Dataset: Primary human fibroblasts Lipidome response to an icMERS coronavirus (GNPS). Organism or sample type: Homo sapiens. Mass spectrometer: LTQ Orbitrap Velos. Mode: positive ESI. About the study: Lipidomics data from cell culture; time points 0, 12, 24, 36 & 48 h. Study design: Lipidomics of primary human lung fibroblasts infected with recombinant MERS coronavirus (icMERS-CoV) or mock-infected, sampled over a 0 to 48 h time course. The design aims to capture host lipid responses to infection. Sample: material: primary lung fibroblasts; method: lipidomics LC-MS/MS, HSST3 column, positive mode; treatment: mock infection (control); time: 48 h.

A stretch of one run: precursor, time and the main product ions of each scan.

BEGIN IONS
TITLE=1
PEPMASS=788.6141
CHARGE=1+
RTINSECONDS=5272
183.9889 100
185.0890 4
524.4940 2
603.5803 37
647.6011 3
703.1199 2
727.7361 2
728.6124 6
729.6392 4
745.7147 4
752.7307 3
753.7656 2
769.9491 3
770.7567 20
771.6680 12
END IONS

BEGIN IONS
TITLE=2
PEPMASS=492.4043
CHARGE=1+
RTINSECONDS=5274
324.3175 5
343.0850 24
361.2169 6
362.9447 4
394.4263 5
405.2195 7
407.1924 9
408.2772 4
432.3118 20
433.2918 10
434.3502 6
447.3727 100
448.4611 10
457.3115 10
464.5208 5
474.3822 82
475.2643 46
483.8373 16
END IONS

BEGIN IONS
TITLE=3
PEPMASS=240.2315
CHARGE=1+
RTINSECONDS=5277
86.0685 11
100.0959 47
108.0839 2
123.1437 3
141.1873 12
152.1880 5
164.1375 20
168.2160 6
169.0974 4
180.1219 30
181.1659 100
182.1017 4
194.1707 8
198.1845 5
207.2601 3
212.2421 3
222.1090 24
223.1228 22
END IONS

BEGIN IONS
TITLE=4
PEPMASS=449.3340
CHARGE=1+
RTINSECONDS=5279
99.0722 14
100.1283 8
141.1126 47
142.1057 45
289.3273 28
290.2617 55
291.2063 66
308.2047 15
309.2531 21
361.1913 8
389.3892 17
391.3485 19
403.4547 14
405.4026 8
413.4229 14
431.4402 100
432.4788 15
433.3255 12
END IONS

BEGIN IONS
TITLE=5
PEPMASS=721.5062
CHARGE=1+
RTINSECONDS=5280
184.1344 55
298.9890 9
575.7402 15
595.4857 35
597.7058 28
606.6090 30
624.0620 8
636.9064 21
661.5571 39
663.0190 21
676.7866 10
677.6443 10
679.7656 10
686.7882 14
702.8402 18
703.6589 100
704.7460 29
705.8875 9
END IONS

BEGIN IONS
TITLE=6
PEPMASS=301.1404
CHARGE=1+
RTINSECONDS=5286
183.1878 15
184.0845 4
185.1301 15
188.9889 11
193.2469 14
199.0261 9
201.1713 10
209.2534 6
243.1583 9
245.2423 8
253.1807 6
255.3040 8
257.2137 13
259.3264 14
265.2843 13
273.1810 26
283.2747 100
284.2255 27
END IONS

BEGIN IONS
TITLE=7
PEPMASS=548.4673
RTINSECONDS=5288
289.2776 7
305.1925 7
348.3378 7
362.1496 7
447.2939 7
471.3846 8
475.3937 100
488.4537 18
489.5248 15
490.4389 10
491.4391 7
503.4153 6
507.1837 7
513.4332 9
530.4321 78
531.4028 56
532.1950 13
540.0812 17
END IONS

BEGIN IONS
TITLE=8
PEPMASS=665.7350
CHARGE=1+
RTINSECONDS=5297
338.3756 1
352.3927 13
353.3959 6
356.3877 1
357.3889 1
646.7205 6
647.7247 6
665.7346 100
END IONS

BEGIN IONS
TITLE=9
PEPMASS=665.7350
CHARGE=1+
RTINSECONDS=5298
352.4069 23
354.3788 3
483.5313 4
542.6429 4
552.4935 7
553.3888 17
605.4528 5
608.3813 19
609.4820 100
610.3350 4
630.6329 11
646.8953 56
647.7864 64
648.6926 36
649.6581 3
END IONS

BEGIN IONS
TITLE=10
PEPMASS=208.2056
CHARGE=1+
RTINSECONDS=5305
166.1583 1
208.2054 100
END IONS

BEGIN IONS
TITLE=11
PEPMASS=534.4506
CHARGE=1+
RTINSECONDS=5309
385.3168 14
416.1953 9
433.4576 6
446.4869 16
449.1789 27
458.0537 8
471.3861 7
473.7388 14
474.7108 42
475.4056 11
476.3718 26
488.4247 13
492.4641 7
499.3004 8
506.7519 13
516.4615 100
517.5146 70
525.7855 18
END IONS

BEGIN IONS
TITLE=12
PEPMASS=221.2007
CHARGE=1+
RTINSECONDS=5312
95.0883 2
113.0034 2
118.1568 10
139.0992 2
161.1703 4
162.0336 5
180.0104 25
183.2201 2
185.1665 6
193.2401 22
193.8874 9
203.2268 100
204.1488 9
END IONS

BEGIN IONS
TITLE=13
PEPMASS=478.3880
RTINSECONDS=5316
263.9004 5
304.9032 13
320.9174 3
322.9138 32
359.8393 2
360.8381 28
418.8537 13
419.8515 100
437.8647 3
END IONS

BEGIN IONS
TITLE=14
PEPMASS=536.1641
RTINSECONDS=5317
149.0445 40
167.0550 11
221.0837 9
223.0630 9
239.0939 5
281.0503 60
299.0609 100
320.9185 7
322.9136 4
341.0167 8
344.9755 12
359.0275 15
415.0353 56
417.8558 18
434.8592 4
451.8612 5
476.8690 45
503.1062 12
END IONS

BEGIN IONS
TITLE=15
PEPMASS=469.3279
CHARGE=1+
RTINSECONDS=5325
213.1558 6
329.1839 100
385.1126 6
407.2943 7
408.4751 5
409.3379 17
411.3240 11
425.2220 6
427.2833 7
433.4791 7
450.4544 21
451.3783 62
452.3869 32
460.8108 7
END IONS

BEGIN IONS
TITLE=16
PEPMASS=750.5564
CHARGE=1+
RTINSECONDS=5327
184.0224 20
359.3900 16
364.3822 85
387.3940 33
390.3555 35
392.4257 35
538.7153 15
609.6729 35
626.7477 36
652.7131 25
665.0374 18
665.9786 22
687.7000 15
690.7770 43
707.7870 34
714.6063 29
732.7283 100
733.7433 27
END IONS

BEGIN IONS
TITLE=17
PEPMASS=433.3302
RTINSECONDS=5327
98.9840 100
149.0226 3
208.9525 20
210.9494 24
212.9467 3
320.9191 4
322.9146 3
END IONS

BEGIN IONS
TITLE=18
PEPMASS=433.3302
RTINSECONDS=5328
85.1181 18
99.1008 11
127.1478 27
141.0661 33
148.9519 15
209.0565 8
211.0035 13
275.2168 41
289.1186 62
293.1539 17
307.2950 18
318.9960 18
320.9501 96
323.0146 100
345.1715 7
373.1624 8
415.3799 40
416.3857 32
END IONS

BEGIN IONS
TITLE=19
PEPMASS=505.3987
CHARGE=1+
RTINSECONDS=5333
281.1353 12
283.0602 11
354.9879 6
417.3073 10
420.1232 8
428.3863 7
441.9698 7
445.3305 15
446.8370 5
447.4728 8
459.3439 6
463.3958 7
469.4604 6
474.1497 7
487.4616 100
488.4072 13
489.1158 6
496.9907 18
END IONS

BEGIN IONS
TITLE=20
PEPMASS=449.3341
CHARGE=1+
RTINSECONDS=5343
85.0784 26
100.0751 11
141.0814 75
142.1112 46
289.1606 43
290.1450 78
291.1220 80
307.1697 13
308.2096 19
309.1450 22
389.1399 22
391.3528 15
393.2439 11
403.3084 10
413.2846 18
431.3700 100
432.3232 21
433.2720 21
END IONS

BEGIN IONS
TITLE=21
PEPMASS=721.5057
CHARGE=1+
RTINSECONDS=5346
184.1029 53
437.3299 21
533.5182 23
537.7532 27
580.7198 23
589.5659 14
595.4710 50
606.6670 54
623.5700 17
636.3582 17
637.4383 14
657.9470 14
661.6348 47
663.5179 25
702.7611 28
703.7098 100
704.7307 64
705.6650 13
END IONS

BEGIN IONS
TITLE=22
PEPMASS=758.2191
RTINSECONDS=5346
149.0445 11
167.0550 3
184.0728 100
221.0837 7
225.0425 6
239.0942 5
281.0503 14
285.0088 2
299.0607 23
341.0164 8
344.9749 3
355.0688 13
359.0273 16
415.0349 15
429.0878 7
503.1070 3
END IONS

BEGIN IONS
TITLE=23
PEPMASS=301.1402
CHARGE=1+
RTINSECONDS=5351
144.0667 8
145.1572 6
171.1032 11
188.2037 5
195.2012 7
216.2070 10
217.1897 5
219.2007 10
226.2016 8
227.2735 8
228.1718 8
240.2156 30
241.1750 31
243.2783 6
259.2027 9
265.1328 8
273.2616 6
283.2785 100
END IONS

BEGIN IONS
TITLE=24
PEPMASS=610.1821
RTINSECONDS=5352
149.0446 10
167.0549 3
221.0840 20
239.0945 13
281.0505 10
285.0090 12
296.3305 3
297.3340 4
299.0611 17
352.3924 3
353.3965 4
355.0694 100
400.9841 9
415.0357 10
418.9944 5
489.0545 4
591.6618 7
592.6641 2
END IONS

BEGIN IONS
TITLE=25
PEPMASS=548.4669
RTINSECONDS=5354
362.2671 8
368.0230 8
419.3741 9
436.4235 9
461.3428 9
463.3801 9
471.4035 7
474.3455 7
475.3885 100
488.3755 16
489.3090 7
490.5193 10
504.5923 10
512.3331 8
513.4393 15
530.6802 66
531.4874 62
539.7619 8
END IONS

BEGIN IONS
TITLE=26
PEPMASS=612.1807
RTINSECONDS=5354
149.0443 13
221.0835 20
222.0842 5
223.0802 10
239.0941 14
241.0912 6
281.0500 7
283.0477 6
285.0087 9
287.0058 9
299.0607 13
301.0587 11
355.0688 60
356.0692 36
357.0663 100
402.9810 8
417.0337 12
491.0540 6
END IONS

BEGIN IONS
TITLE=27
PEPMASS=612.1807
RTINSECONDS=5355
221.1071 6
223.0637 3
281.1422 4
282.1093 3
283.1172 5
355.0547 51
356.0765 38
357.0760 100
358.0528 3
371.0654 3
373.1334 4
417.1078 2
491.1715 2
527.4019 3
579.1877 9
593.6270 5
594.5176 6
595.4371 9
END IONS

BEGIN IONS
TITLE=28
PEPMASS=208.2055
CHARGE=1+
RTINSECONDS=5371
166.1584 1
208.2053 100
END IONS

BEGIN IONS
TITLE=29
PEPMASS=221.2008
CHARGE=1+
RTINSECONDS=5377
104.1398 5
109.1282 7
111.1178 4
118.1521 12
123.1039 13
151.1098 12
161.0852 26
162.0706 9
163.1272 11
164.1035 5
165.1108 15
175.1792 19
177.1261 8
178.9819 27
179.9829 7
193.1411 7
203.1559 100
206.2267 4
END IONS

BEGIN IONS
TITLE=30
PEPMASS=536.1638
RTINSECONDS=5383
149.0445 42
167.0550 13
221.0838 10
223.0630 9
239.0945 7
281.0504 63
299.0609 100
320.9183 7
322.9142 4
341.0169 8
344.9754 12
358.8431 4
359.0274 16
415.0355 59
417.8560 19
451.8617 6
476.8691 46
503.1064 12
END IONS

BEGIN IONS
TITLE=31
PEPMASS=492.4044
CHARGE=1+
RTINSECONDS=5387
325.3213 8
343.1788 11
404.2316 7
405.2838 6
407.2238 10
431.9197 7
432.6650 16
433.3665 11
434.3054 12
435.2777 6
447.4280 100
450.2760 7
456.6719 7
457.4203 16
474.4233 51
475.4063 34
483.3818 9
484.1082 13
END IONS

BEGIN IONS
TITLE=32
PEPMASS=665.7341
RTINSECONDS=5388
311.3174 4
352.4373 19
483.4543 4
552.4233 8
553.4525 13
605.4667 6
606.5081 3
607.8635 9
608.6256 28
609.5009 100
630.6992 19
646.8548 55
647.8486 85
648.8439 31
649.7672 3
END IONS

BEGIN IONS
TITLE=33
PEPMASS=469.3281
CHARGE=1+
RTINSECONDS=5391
213.1595 6
329.2449 100
408.4060 5
409.2957 24
411.2725 9
427.4445 5
433.4203 6
434.4863 8
450.6926 12
451.4153 60
452.4386 39
END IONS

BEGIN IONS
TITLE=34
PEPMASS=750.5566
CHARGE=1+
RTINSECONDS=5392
364.3721 55
386.7007 11
390.3205 35
392.3734 11
518.1522 7
609.6502 8
615.7921 6
626.7181 29
652.7998 23
665.4188 6
674.7418 6
690.3353 14
692.7219 6
707.7267 9
714.7781 10
730.2484 10
732.6440 100
733.7114 24
END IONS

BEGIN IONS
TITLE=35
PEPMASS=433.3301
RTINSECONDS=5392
98.9840 100
149.0232 2
208.9524 20
210.9497 25
212.9463 4
320.9189 4
322.9151 2
END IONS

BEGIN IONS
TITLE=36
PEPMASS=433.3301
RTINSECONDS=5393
127.1684 26
141.0885 35
149.0076 12
209.0877 8
210.9678 16
275.1579 38
289.1341 50
293.1995 17
307.2374 16
318.9795 20
320.9465 100
321.8824 12
322.9842 77
323.8972 6
373.3621 11
397.3900 6
415.4248 30
416.3448 26
END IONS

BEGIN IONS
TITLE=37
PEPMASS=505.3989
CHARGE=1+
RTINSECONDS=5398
221.1302 6
283.0803 16
343.1021 8
355.2301 8
409.4198 6
417.2717 15
423.2284 6
445.4373 18
447.3939 18
449.3834 9
461.3127 10
463.4624 11
469.3783 14
470.4867 7
487.4353 100
488.4300 29
489.1131 8
496.9706 34
END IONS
